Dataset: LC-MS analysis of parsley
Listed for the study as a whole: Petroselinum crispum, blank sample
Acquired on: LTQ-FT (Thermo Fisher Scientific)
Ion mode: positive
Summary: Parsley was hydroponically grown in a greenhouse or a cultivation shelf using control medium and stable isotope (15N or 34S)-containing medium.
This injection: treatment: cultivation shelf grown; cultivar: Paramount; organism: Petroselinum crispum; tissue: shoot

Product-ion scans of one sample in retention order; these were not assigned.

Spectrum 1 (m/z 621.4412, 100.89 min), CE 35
strong (>30%): 561.379 602.547
medium (5-30%): 593.467 603.534 589.427 584.374 354.395 562.386 563.408 605.581 528.484 366.406 353.410 352.362 380.294 475.493 391.213 493.352 492.378 585.362 545.351 350.255 540.481 621.445 544.411 594.407 529.521 209.252 590.428 527.448
weak (<5%): 533.436 317.098 289.158 379.135 487.377 313.318

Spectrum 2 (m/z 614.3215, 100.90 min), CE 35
strong (>30%): 595.445 596.370 585.359
medium (5-30%): 571.321 569.269 463.375 555.423 553.516 525.379 583.349 283.301 586.426 567.509 577.502 255.315 581.589 441.318 538.900 563.540 415.319
weak (<5%): 509.402 545.292 405.320 345.161 582.526 490.248 554.409 443.357 289.048 357.338 221.010 578.392 397.187 504.555 499.381 395.414

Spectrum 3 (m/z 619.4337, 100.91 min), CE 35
strong (>30%): 601.488 539.471 353.341 352.329
medium (5-30%): 583.467 527.426 602.445 473.310 538.633 221.207 393.369 561.617 491.279 392.429 311.254 366.421 312.364 526.407 433.392 326.369 472.496 379.334 325.255 365.257 354.233 528.349 301.281 389.360
weak (<5%): 604.455 207.221 287.294 492.366 378.086 209.238 584.626 565.575

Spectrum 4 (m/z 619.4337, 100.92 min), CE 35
strong (>30%): 602.575 561.293
medium (5-30%): 603.526 353.329 593.505 354.339 562.472 528.446 584.522 220.971 563.377 367.097 540.390 546.419 589.587 376.420 527.350 535.382 301.173 278.094 221.975 585.635 431.979 438.215 437.511 223.194 422.257
weak (<5%): 566.984 390.043 533.354 493.594 197.017 350.313 392.976 415.031 349.295

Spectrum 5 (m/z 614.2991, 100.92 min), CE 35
strong (>30%): 595.474 585.470
medium (5-30%): 569.496 553.346 596.520 581.315 567.622 525.194 577.899 463.430 571.070 539.552
weak (<5%): 479.336 571.687 555.551 566.705 586.391 277.309 197.214 453.377 545.804 357.074 253.160 418.190 267.739 291.288 464.258 568.611 541.197 300.318 341.254 445.931 526.462 425.308 220.214 565.390

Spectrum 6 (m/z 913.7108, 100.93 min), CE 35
strong (>30%): 895.730
medium (5-30%): 821.770 749.612 877.887 583.444 867.735 894.810 565.721 699.555 697.469 853.430 479.495 593.427 401.433 814.914 838.759 610.431 755.676 877.038 655.859 767.803 376.395 694.612 399.353 481.413 533.645 267.297 625.470 616.325 839.702 855.798 879.125 731.875 543.580 427.229 869.654

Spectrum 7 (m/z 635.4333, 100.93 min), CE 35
strong (>30%): 616.463 617.517
medium (5-30%): 493.412 542.496 575.428 222.070 519.384 598.446 591.469 577.289 391.287 221.073 300.220 459.547 279.130 313.374 599.223 593.574 299.305 373.016 407.321 543.423 588.314 484.286 606.636 515.304
weak (<5%): 379.147 237.224 539.417 271.210 546.350 189.070 541.673 334.297 531.776 547.444

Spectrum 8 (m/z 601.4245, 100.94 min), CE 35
strong (>30%): 583.476 509.462 582.589
medium (5-30%): 221.146 491.450 209.170 565.553 363.270 393.228 399.406 375.377 508.617 207.241 233.114 235.242 564.638 301.164 286.319 203.157 377.264
weak (<5%): 234.158 373.403 285.267 237.187 557.409 273.224 251.253 197.144 265.176 263.292 351.158 287.345 195.083 281.326 391.344 225.096

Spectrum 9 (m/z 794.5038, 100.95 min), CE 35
strong (>30%): 613.524 776.806 786.200 419.490
medium (5-30%): 747.984 678.445 631.696 538.677 706.697 737.810 761.728 510.159 582.398 441.424 750.797 588.552 777.839 331.164 677.314 461.974 637.572 618.530 775.518 611.691 738.840 704.613 347.269 776.186 664.460 591.651 641.491 593.137 707.517 735.633 697.111 325.005

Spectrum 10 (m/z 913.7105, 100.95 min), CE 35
strong (>30%): 895.706 869.522
medium (5-30%): 821.644 894.773 877.660 803.752 565.612 825.750 583.664 509.538 547.300 613.468 839.458 761.454 616.869 749.673 813.487 582.563 430.528 828.571 533.442 783.522 603.564 787.520 853.861 774.590 665.274 703.808 403.302 287.167 397.191 878.963 767.521 779.351 689.431
weak (<5%): 346.991

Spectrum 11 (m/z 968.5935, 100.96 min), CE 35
strong (>30%): 950.015 907.716 950.804 911.097 921.889 803.367 907.034
medium (5-30%): 637.383 739.643 636.597 597.390 685.723 697.442 894.940 843.687 881.188 949.102 499.197 717.642 882.193 741.701 483.248 580.537 672.306 787.816 834.750 639.692 731.539 837.575 884.637 759.886 782.668 866.641 654.488 354.877 683.740

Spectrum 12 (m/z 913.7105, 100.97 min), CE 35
strong (>30%): 895.661 821.718 896.712
medium (5-30%): 583.472 565.621 803.634 533.299 519.463 479.566 822.833 878.502 509.557 584.507
weak (<5%): 768.523 877.643 403.483 753.718 755.860 767.734 868.821 752.138 750.255 313.196 897.867 375.420 547.491 611.513 736.841 566.602 824.365 854.670 477.572 737.625 805.180 521.354 510.502

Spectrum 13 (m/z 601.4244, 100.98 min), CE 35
strong (>30%): 583.513 582.531 509.481
medium (5-30%): 221.102 491.437 565.551 209.167 508.554 285.207 203.188 393.392 222.092 564.493 378.356 234.175 363.363 237.259 557.425 197.208 445.477 392.353 379.373 251.308 301.251 364.356 347.341 223.149 558.539 207.167 299.277 286.342 249.223 219.258 585.423 235.209 265.259

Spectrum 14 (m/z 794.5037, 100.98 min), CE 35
strong (>30%): 777.906 651.865 515.721 776.865 613.692 775.700 758.736 499.590 764.474 543.392 738.232
medium (5-30%): 594.284 459.229 507.131 560.487 615.957 749.622 537.733 733.644 734.300 767.740 619.779 722.672 779.373 495.569 639.632 720.620 243.053 765.749 658.591 418.477 425.776 568.607 579.626 511.563 562.520

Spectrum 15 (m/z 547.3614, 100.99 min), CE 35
strong (>30%): 529.503 528.396
medium (5-30%): 487.452 519.576 459.384 503.019 461.789 375.205 518.573 463.208 501.348 319.297 473.421 255.315 211.143 424.479 484.753 489.250 475.217 531.384 236.930 490.790 329.151 261.957 429.391 457.734 351.209
weak (<5%): 157.161 403.477 367.212 511.431 325.068 486.464 349.870 343.339 500.684

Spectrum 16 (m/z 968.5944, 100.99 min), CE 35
strong (>30%): 949.805 907.669
medium (5-30%): 868.613 685.635 908.666 456.935 924.087 756.324 813.667 951.088 449.438 711.794 905.661 849.922 785.245 689.313 897.563 551.531 299.156 867.604 786.836 801.903 644.659 407.427 695.206 595.497 363.374 666.884 910.217 832.730 767.567 939.496 931.755 740.640 657.403 890.748

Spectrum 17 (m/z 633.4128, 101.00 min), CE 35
strong (>30%): 615.652 614.543 597.441
medium (5-30%): 573.499 575.519 461.431 545.592 419.291 507.448 289.315 574.594 586.761 217.217 481.365 283.140 540.597 225.165 600.583 286.037 237.116 365.257 323.325 479.450 491.377 533.666 230.221 223.123 459.210 576.391 605.469 405.005 541.662 221.767 601.406 556.523 487.537

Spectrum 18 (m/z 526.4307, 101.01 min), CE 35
strong (>30%): 327.276 509.373
medium (5-30%): 507.801 465.713 482.317 480.265 256.742 437.291 286.303 468.568 424.251 170.929 511.057 495.655 183.056 278.168 165.855 466.430 497.770
weak (<5%): 448.482 467.805 199.161 282.334 291.164 452.320 309.140 235.935 194.819 238.241 425.304 336.315 165.162 295.198 407.342 348.051 429.507

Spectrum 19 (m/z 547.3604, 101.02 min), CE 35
strong (>30%): 529.474 528.643
medium (5-30%): 373.423 503.523 511.545 487.807 443.296 504.563 530.451 467.364 411.142 381.291 501.611 271.028 486.883 491.302 489.038 459.447 341.353 349.049 447.069 336.337 400.252 365.137 275.340 500.295 519.539 351.391 515.087 227.026 461.182 517.521 407.365 472.669 489.657 347.037

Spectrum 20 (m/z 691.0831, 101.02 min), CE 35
strong (>30%): 672.638
medium (5-30%): 630.850 633.707 644.675 632.507 631.678 530.317 500.274 673.759 417.379 327.042 586.958 523.739 477.514 537.539 539.569 361.352 676.423 459.373 617.929 558.084 612.544 658.777 382.228 423.260 529.365 648.727 259.024 468.489 611.632
weak (<5%): 663.644 609.477 369.419 545.482 463.465 541.445

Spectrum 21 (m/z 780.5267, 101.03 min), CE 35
strong (>30%): 616.697 527.655 528.525 719.501 721.493 744.868 762.007
medium (5-30%): 736.831 702.295 765.465 613.435 646.642 524.325 497.960 351.212 373.375 723.811 735.501 750.511 538.702 763.674 664.083 630.777 720.861 610.653 597.761 516.398 319.345 612.625 708.181 738.479 602.617 609.705 525.414 495.337 638.605

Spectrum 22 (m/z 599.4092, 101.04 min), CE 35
strong (>30%): 581.499 580.498 507.356
medium (5-30%): 371.340 299.308 221.159 563.421 391.278 377.388 431.360 209.069 351.247 417.345 311.358 543.446 297.053 287.097 378.309 325.271 261.248 359.081 273.332 541.630 506.353 313.324 413.453 223.272 365.411 249.204 247.277 387.255 195.071 513.504 307.374 349.340 571.639

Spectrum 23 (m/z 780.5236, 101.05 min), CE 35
strong (>30%): 616.545 762.637 527.536 604.193 583.349 613.675 677.887
medium (5-30%): 721.522 762.025 543.319 568.340 720.720 734.752 421.284 474.193 615.891 760.691 676.720 607.256 747.731 655.627 576.436 519.133 473.406 515.579 524.404 632.023 764.888 704.676 763.681 587.909 309.886 489.251 562.975 528.215 597.464

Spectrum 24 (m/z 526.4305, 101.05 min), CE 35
strong (>30%): 508.501 327.320 393.358 509.344
medium (5-30%): 468.360 465.830 484.405 274.185 441.271 470.022 258.200 259.272 512.572 316.205 242.255 472.477 491.561 498.551 230.127 257.305 324.273 310.069 482.550 338.263 280.064 456.663 354.410 221.061 426.476 248.727 259.953 214.939 479.391 415.120 381.452 195.782

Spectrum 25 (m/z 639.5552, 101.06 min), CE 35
strong (>30%): 579.378 621.563 581.478
medium (5-30%): 580.468 611.538 607.382 597.385 595.393 371.297 620.830 596.287 547.507 369.381 406.993 388.888 583.525 566.342 622.511 533.565
weak (<5%): 593.433 582.445 561.385 589.452 373.299 417.414 603.508 311.376 283.294 287.295 411.854 563.501 351.232 608.466 475.380 519.508 315.735

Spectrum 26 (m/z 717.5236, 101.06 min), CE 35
strong (>30%): 699.140 699.826 521.167 701.644 653.258 700.753 545.522
medium (5-30%): 554.892 449.150 295.165 516.305 274.312 657.545 631.571 671.084 529.415 318.291 461.426 399.485 509.522 525.574 454.715 531.538 307.069 601.724 557.560 589.250 389.231 632.607 430.987 447.266 245.117 659.542 420.799 225.203 643.432

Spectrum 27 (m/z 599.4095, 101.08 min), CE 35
strong (>30%): 580.709 371.281 581.557
medium (5-30%): 552.989 563.511 562.503 553.755 493.584 332.240 443.445 397.691 412.318 541.504 315.280 183.111 540.485 571.445 580.052 512.353 373.041 486.579 247.306 249.191 299.221 287.809 425.662 348.070 213.160 582.566 319.329 176.965 324.283 261.298 469.313 418.660 535.869

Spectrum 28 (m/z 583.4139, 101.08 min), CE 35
strong (>30%): 565.489 491.505
medium (5-30%): 566.497 509.610 473.506 492.580 547.477 331.313 353.284 527.462 377.356 445.384 213.093 371.423
weak (<5%): 339.331 529.447 267.275 367.295 349.361 393.368 363.310 472.521 255.251 510.514 485.331 241.188 197.164 513.529 471.471 281.143 375.321 233.028 315.366 411.308 523.562 351.280

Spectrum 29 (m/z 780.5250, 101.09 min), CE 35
strong (>30%): 763.792 762.736
medium (5-30%): 738.529 327.299 449.348 411.395 710.731 669.434 584.903 455.129 617.516 683.656 642.571 766.135 625.495 243.291 726.636 668.608 434.959 719.687 735.690 471.304 675.745 679.416 618.489 487.130 722.747 519.337 529.524 273.138 639.629 287.167 648.952 507.176 528.647 573.709

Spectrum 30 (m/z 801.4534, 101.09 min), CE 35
strong (>30%): 783.949 522.342 782.760 491.465
medium (5-30%): 521.345 520.608 765.822 507.224 523.276 551.499 693.437 492.499 691.586 741.260 527.755 667.232 519.523 757.443 453.281 784.934 681.977 426.445 743.595 503.596 741.995 744.491 470.686 638.484 769.443 740.007 615.639 755.213 713.946 549.315 567.416 398.102
